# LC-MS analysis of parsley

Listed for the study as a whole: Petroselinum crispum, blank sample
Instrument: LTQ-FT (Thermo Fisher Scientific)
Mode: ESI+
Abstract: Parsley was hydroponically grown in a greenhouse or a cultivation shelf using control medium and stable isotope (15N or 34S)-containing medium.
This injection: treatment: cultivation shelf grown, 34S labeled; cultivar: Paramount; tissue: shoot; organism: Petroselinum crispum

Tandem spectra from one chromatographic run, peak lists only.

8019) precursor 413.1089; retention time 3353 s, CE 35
258.268 (64), 359.724 (82), 385.040 (76), 395.482 (100), 398.385 (58)

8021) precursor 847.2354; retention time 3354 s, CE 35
272.904 (6), 395.224 (100), 416.948 (6), 435.272 (4), 441.142 (6), 463.555 (6), 599.215 (17), 611.030 (6), 685.132 (13), 745.429 (6), 829.148 (6)

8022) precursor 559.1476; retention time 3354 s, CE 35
246.966 (13), 278.913 (19), 309.262 (13), 311.152 (35), 317.287 (14), 387.827 (16), 394.165 (29), 394.976 (28), 404.307 (15), 414.402 (15), 422.304 (13), 424.475 (15), 436.069 (18), 457.218 (31), 476.395 (46), 495.713 (18), 509.327 (40), 515.188 (20), 522.468 (22), 524.276 (13), 540.428 (47), 541.272 (100)

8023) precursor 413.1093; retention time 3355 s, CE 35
165.008 (36), 329.073 (72), 366.305 (100), 367.255 (32), 376.465 (71), 394.410 (39)

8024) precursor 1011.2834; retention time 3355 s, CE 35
559.713 (100)

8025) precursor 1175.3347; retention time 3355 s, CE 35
1142.554 (100)

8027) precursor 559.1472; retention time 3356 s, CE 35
253.034 (10), 270.970 (17), 273.023 (13), 301.358 (12), 310.316 (21), 311.321 (11), 319.148 (15), 371.335 (11), 394.963 (13), 421.132 (9), 467.058 (31), 494.526 (12), 497.377 (28), 515.421 (13), 523.005 (9), 527.633 (12), 540.804 (76), 541.561 (100)

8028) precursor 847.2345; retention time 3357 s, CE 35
255.015 (14), 289.037 (4), 290.938 (4), 295.061 (7), 309.241 (5), 363.352 (5), 395.287 (100), 399.267 (7), 401.237 (5), 435.266 (7), 437.496 (6), 453.180 (26), 483.024 (5), 647.549 (9), 683.438 (10), 685.594 (5), 694.177 (7), 707.571 (6), 724.833 (5), 784.195 (8), 811.278 (16), 829.185 (8)

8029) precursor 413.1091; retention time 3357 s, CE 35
261.253 (2), 377.138 (2), 395.137 (100)

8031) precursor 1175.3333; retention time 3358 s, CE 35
783.434 (100)

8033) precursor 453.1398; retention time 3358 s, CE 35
146.919 (100), 165.021 (5), 187.060 (5), 231.033 (7), 255.107 (7), 271.101 (6), 273.190 (3), 289.037 (4), 291.074 (65), 309.105 (15), 351.207 (11), 417.175 (6), 435.110 (15)

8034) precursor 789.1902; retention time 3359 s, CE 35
231.059 (10), 255.089 (12), 273.086 (8), 291.164 (4), 321.120 (4), 339.184 (2), 351.121 (2), 359.172 (7), 377.231 (13), 395.180 (100), 425.112 (10), 503.237 (3), 541.173 (25), 589.322 (3), 607.238 (17), 625.249 (11), 685.265 (18), 703.247 (6), 727.131 (20), 745.230 (7), 753.160 (39), 771.193 (20)

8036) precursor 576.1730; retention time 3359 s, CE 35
213.122 (2), 281.316 (3), 315.098 (2), 395.154 (100), 408.145 (3), 514.555 (2), 547.693 (3), 557.171 (6)

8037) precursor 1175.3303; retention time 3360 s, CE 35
905.880 (100), 949.933 (100)

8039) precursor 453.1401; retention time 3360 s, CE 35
147.015 (100), 164.944 (6), 186.963 (5), 231.099 (5), 255.161 (8), 271.084 (7), 273.112 (2), 289.089 (4), 291.119 (62), 309.125 (14), 351.234 (12), 417.194 (5), 435.166 (14)

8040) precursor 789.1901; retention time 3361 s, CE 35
231.077 (12), 255.114 (12), 273.155 (7), 321.083 (5), 339.139 (7), 357.162 (3), 359.085 (8), 377.112 (16), 395.120 (100), 425.164 (21), 443.173 (3), 503.087 (5), 541.121 (24), 589.186 (4), 607.151 (29), 625.155 (19), 685.285 (21), 703.190 (6), 727.249 (31), 753.136 (59), 770.565 (4), 771.243 (27)

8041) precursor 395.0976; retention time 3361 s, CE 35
118.940 (4), 127.031 (3), 146.918 (100), 147.921 (3), 165.034 (4), 231.087 (6), 291.080 (12), 377.171 (13)

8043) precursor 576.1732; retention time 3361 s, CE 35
395.071 (100), 414.074 (13), 452.310 (12), 516.429 (15), 539.435 (12), 558.099 (25)

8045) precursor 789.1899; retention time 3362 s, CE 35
231.107 (13), 255.152 (12), 273.128 (7), 321.045 (7), 339.108 (6), 359.024 (7), 377.201 (15), 395.127 (100), 425.074 (18), 503.087 (3), 541.163 (20), 563.259 (3), 589.288 (3), 607.201 (28), 625.272 (21), 685.284 (22), 703.260 (7), 727.160 (32), 745.225 (3), 752.578 (3), 753.223 (56), 771.179 (28)

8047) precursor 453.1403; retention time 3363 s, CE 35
146.939 (100), 165.021 (6), 187.080 (4), 230.974 (6), 255.045 (6), 271.116 (8), 273.085 (2), 289.038 (5), 291.081 (71), 309.010 (17), 351.183 (10), 417.193 (5), 434.516 (2), 435.223 (12)

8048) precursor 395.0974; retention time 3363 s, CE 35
118.957 (5), 126.948 (3), 146.955 (100), 147.936 (4), 165.035 (3), 230.992 (6), 291.082 (11), 377.135 (13)

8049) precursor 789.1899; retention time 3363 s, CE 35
231.018 (11), 255.150 (9), 273.137 (7), 291.185 (3), 321.054 (4), 339.109 (5), 359.071 (5), 377.146 (13), 395.160 (100), 425.223 (11), 503.263 (3), 541.138 (17), 589.215 (3), 607.155 (17), 625.129 (13), 685.236 (15), 703.300 (8), 727.261 (22), 745.240 (5), 753.149 (38), 771.123 (24)

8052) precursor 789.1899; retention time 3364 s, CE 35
231.024 (14), 255.133 (12), 273.153 (7), 291.223 (3), 321.086 (5), 339.141 (7), 359.167 (8), 377.136 (17), 395.166 (100), 425.171 (18), 503.221 (3), 541.215 (22), 589.249 (4), 607.145 (28), 625.154 (21), 685.321 (20), 703.240 (6), 727.197 (33), 745.301 (3), 753.168 (56), 770.617 (5), 771.239 (27)

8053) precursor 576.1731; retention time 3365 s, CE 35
311.168 (50), 395.357 (95), 548.577 (100), 558.387 (99)

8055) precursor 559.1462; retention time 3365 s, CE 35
311.191 (100), 380.393 (79), 515.539 (84), 541.214 (84)

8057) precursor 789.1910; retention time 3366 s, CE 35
231.099 (13), 255.167 (10), 273.115 (7), 320.985 (5), 339.102 (6), 357.021 (4), 359.152 (8), 377.128 (15), 395.117 (100), 425.133 (21), 503.145 (3), 541.134 (21), 563.265 (3), 589.167 (4), 607.220 (27), 625.220 (20), 685.220 (21), 703.156 (6), 727.193 (34), 753.108 (56), 770.543 (6), 771.162 (27)

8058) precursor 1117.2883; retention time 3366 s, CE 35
929.579 (100)

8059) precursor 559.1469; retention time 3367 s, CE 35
335.265 (100), 372.754 (67), 377.277 (68), 422.273 (62), 438.165 (50), 455.318 (85), 497.484 (63), 542.397 (56)

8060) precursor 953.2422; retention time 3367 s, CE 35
463.334 (100), 893.811 (88)

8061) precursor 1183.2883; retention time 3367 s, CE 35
395.132 (44), 541.132 (100), 563.009 (22), 613.248 (12), 753.106 (43), 789.420 (58), 917.657 (15), 1000.976 (14), 1097.275 (57), 1139.338 (20), 1147.264 (14), 1165.140 (21)

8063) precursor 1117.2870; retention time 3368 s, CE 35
861.935 (50), 942.479 (100)

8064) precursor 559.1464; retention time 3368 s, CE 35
296.526 (100), 344.057 (53)

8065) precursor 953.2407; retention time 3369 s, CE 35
935.280 (100)

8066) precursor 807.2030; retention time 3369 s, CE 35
271.157 (100), 367.309 (13), 376.319 (13), 395.003 (10), 432.839 (12), 450.369 (13), 459.673 (14), 481.934 (10), 500.224 (11), 501.115 (21), 518.449 (25), 519.277 (81), 559.509 (10), 608.075 (19), 613.521 (12), 623.236 (14), 644.337 (37), 749.410 (10), 754.499 (16), 773.835 (14), 774.528 (51), 789.058 (55)

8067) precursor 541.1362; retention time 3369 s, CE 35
165.072 (6), 184.968 (5), 187.140 (11), 210.993 (11), 213.055 (18), 227.107 (15), 229.082 (27), 231.072 (88), 237.124 (5), 255.048 (71), 273.090 (49), 289.127 (8), 290.988 (8), 311.041 (7), 315.226 (7), 341.188 (7), 359.038 (29), 377.127 (100), 395.181 (8), 437.168 (5), 495.301 (10), 523.144 (25)

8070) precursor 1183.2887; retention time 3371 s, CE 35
395.118 (100), 502.979 (8), 523.135 (12), 540.949 (23), 607.500 (15), 624.797 (7), 643.510 (9), 735.297 (32), 753.412 (9), 789.231 (71), 934.670 (22), 935.397 (37), 1061.389 (24), 1165.584 (32)

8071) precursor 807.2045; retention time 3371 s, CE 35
271.257 (56), 301.165 (13), 377.286 (12), 393.069 (12), 434.176 (28), 501.083 (10), 503.350 (14), 519.183 (66), 523.377 (11), 542.041 (14), 561.234 (14), 599.418 (11), 607.028 (12), 612.159 (30), 644.344 (68), 659.341 (10), 672.538 (15), 771.332 (34), 774.335 (100), 788.411 (77), 789.378 (28), 798.939 (12)

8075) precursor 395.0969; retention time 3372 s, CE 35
119.005 (4), 126.983 (3), 146.914 (100), 164.958 (5), 231.073 (10), 291.077 (12), 377.152 (12)

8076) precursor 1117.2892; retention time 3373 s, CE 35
988.302 (75), 1075.923 (100), 1078.069 (56)

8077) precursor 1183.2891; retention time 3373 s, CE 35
377.162 (10), 395.172 (100), 425.153 (20), 541.175 (85), 583.149 (19), 625.089 (19), 699.708 (21), 727.424 (11), 735.205 (17), 789.268 (51), 891.308 (10), 935.078 (48), 1001.089 (46), 1079.662 (28), 1093.442 (15), 1097.272 (58), 1139.158 (32), 1147.124 (11), 1164.887 (72)

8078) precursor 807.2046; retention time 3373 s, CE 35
271.147 (100), 394.830 (13), 412.959 (8), 499.939 (7), 517.403 (8), 519.224 (69), 519.991 (9), 540.168 (11), 555.704 (8), 559.230 (14), 581.309 (11), 611.327 (9), 644.164 (24), 647.396 (5), 721.515 (11), 759.200 (6), 761.804 (8), 774.495 (43), 775.982 (13), 788.804 (63), 789.450 (53), 790.084 (5)

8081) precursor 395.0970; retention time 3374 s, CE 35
118.929 (4), 127.030 (2), 146.935 (100), 164.957 (6), 231.104 (10), 291.149 (11), 377.135 (11)

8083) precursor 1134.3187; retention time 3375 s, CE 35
1088.975 (100)

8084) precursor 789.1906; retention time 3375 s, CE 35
231.035 (17), 255.047 (13), 377.096 (15), 378.219 (12), 395.120 (100), 396.119 (98), 397.183 (16), 425.019 (16), 426.187 (17), 541.254 (13), 542.160 (26), 607.103 (10), 608.223 (34), 626.162 (23), 685.360 (9), 686.258 (29), 704.125 (17), 728.177 (40), 754.124 (95), 755.217 (14), 772.154 (48), 773.235 (9)

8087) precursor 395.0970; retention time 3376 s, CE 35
119.034 (5), 127.010 (2), 146.939 (100), 165.067 (6), 231.092 (8), 291.126 (12), 377.175 (13)

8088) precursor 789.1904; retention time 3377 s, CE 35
231.047 (16), 232.102 (11), 255.074 (13), 377.183 (14), 378.069 (13), 395.143 (100), 396.098 (90), 397.230 (18), 425.082 (17), 426.053 (14), 542.084 (27), 607.262 (10), 608.159 (38), 625.298 (10), 626.217 (25), 686.312 (26), 704.190 (11), 728.126 (56), 754.144 (93), 755.339 (11), 772.122 (59), 773.195 (11)

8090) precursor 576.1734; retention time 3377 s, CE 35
269.096 (82), 395.157 (82), 396.175 (40), 558.789 (100), 559.538 (68)

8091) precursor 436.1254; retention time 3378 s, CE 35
147.008 (100), 226.956 (4), 228.187 (6), 272.168 (26), 280.010 (6), 290.105 (64), 335.097 (11), 352.932 (25), 355.322 (3), 391.242 (5), 399.717 (11), 418.184 (86)

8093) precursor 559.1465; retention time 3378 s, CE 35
245.094 (100), 253.550 (28), 355.525 (37), 374.639 (34), 496.536 (41)

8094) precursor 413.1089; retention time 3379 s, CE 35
147.032 (6), 395.218 (100)

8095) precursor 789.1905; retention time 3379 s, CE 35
231.040 (15), 232.000 (11), 255.174 (10), 377.105 (14), 378.143 (12), 395.095 (93), 396.174 (100), 397.249 (39), 425.173 (14), 542.198 (18), 543.240 (13), 608.269 (22), 609.293 (15), 626.278 (16), 686.173 (20), 687.344 (19), 728.091 (18), 729.181 (30), 754.120 (35), 755.236 (81), 772.337 (30), 773.247 (38)

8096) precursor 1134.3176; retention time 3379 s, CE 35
582.609 (72), 1098.394 (100)

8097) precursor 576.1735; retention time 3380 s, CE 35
358.917 (38), 395.137 (100), 396.258 (14), 413.288 (12), 432.154 (16), 438.456 (14), 558.047 (17), 558.674 (11)

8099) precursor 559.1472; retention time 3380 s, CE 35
514.672 (100)

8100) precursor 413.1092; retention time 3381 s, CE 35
146.923 (3), 395.036 (100)

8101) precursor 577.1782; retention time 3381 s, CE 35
395.176 (100), 396.189 (32), 548.537 (20), 550.415 (28), 558.556 (32), 559.204 (28)

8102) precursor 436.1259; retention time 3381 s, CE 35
146.960 (94), 150.067 (3), 196.827 (2), 201.931 (3), 227.020 (9), 245.075 (10), 255.034 (6), 268.132 (3), 272.130 (40), 280.198 (4), 290.151 (87), 291.239 (2), 314.196 (11), 332.272 (7), 335.217 (22), 350.318 (5), 353.160 (6), 358.680 (3), 374.125 (5), 376.362 (3), 400.135 (30), 418.236 (100)

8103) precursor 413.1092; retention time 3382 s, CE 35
147.148 (8), 183.215 (12), 184.951 (8), 259.204 (7), 356.277 (8), 369.417 (15), 395.268 (100), 396.312 (61)

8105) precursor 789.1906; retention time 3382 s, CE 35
231.118 (12), 255.152 (10), 273.176 (7), 321.098 (6), 339.085 (6), 357.153 (3), 359.014 (8), 377.142 (14), 395.091 (100), 425.175 (25), 503.134 (3), 541.117 (21), 563.221 (3), 589.076 (5), 607.219 (34), 625.110 (23), 685.207 (21), 703.237 (6), 727.151 (36), 753.120 (61), 770.550 (6), 771.251 (30)

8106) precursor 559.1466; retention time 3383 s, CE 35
184.167 (49), 326.341 (24), 390.242 (49), 459.255 (35), 497.389 (30), 540.648 (100)
